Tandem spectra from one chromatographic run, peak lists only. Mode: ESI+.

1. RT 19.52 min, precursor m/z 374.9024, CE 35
strong (>30%): 72.6655 78.5768 95.1590 95.2243 121.4495 123.7143 179.8656 194.9688 213.9647 256.6590

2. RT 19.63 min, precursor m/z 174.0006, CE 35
strong (>30%): 88.6135 155.1247 174.0013
medium (5-30%): 56.5489 57.3777 60.6928 62.6790 82.2227 93.1141 112.4659

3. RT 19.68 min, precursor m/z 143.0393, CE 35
strong (>30%): 120.0237 143.0395
medium (5-30%): 97.0079 102.0130
weak (<5%): 78.9975

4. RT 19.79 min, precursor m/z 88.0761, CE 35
strong (>30%): 88.0762
medium (5-30%): 70.0657
weak (<5%): 74.8882

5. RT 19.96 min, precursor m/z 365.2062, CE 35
strong (>30%): 193.1335
medium (5-30%): 178.0906
weak (<5%): 73.0387 89.8834 270.7066 343.9519 345.7302

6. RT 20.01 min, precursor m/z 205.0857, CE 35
strong (>30%): 149.0233
medium (5-30%): 59.7610 90.6731 91.2356 107.8421 173.1407
weak (<5%): 69.3975

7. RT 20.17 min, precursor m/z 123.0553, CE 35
strong (>30%): 123.0553
medium (5-30%): 95.0862

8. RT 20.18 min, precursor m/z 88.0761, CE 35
strong (>30%): 88.0761
medium (5-30%): 70.0657
weak (<5%): 60.9784 61.0719 71.0332

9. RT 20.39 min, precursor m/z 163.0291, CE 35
strong (>30%): 64.9367 140.0134 145.0185 163.0285

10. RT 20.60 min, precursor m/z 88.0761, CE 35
strong (>30%): 88.0762
medium (5-30%): 70.0658

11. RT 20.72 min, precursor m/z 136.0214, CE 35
strong (>30%): 136.0216 136.0618

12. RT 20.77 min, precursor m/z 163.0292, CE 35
strong (>30%): 140.0132 145.0192 163.0294
medium (5-30%): 112.8546 125.8580

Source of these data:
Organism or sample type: Mus musculus
MS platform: Thermo Q Exactive Orbitrap
Preparation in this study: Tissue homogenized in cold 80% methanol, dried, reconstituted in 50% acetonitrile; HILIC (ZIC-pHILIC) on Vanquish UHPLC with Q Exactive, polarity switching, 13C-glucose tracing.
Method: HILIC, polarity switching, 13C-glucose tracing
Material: placenta
Genotype: wild type
Run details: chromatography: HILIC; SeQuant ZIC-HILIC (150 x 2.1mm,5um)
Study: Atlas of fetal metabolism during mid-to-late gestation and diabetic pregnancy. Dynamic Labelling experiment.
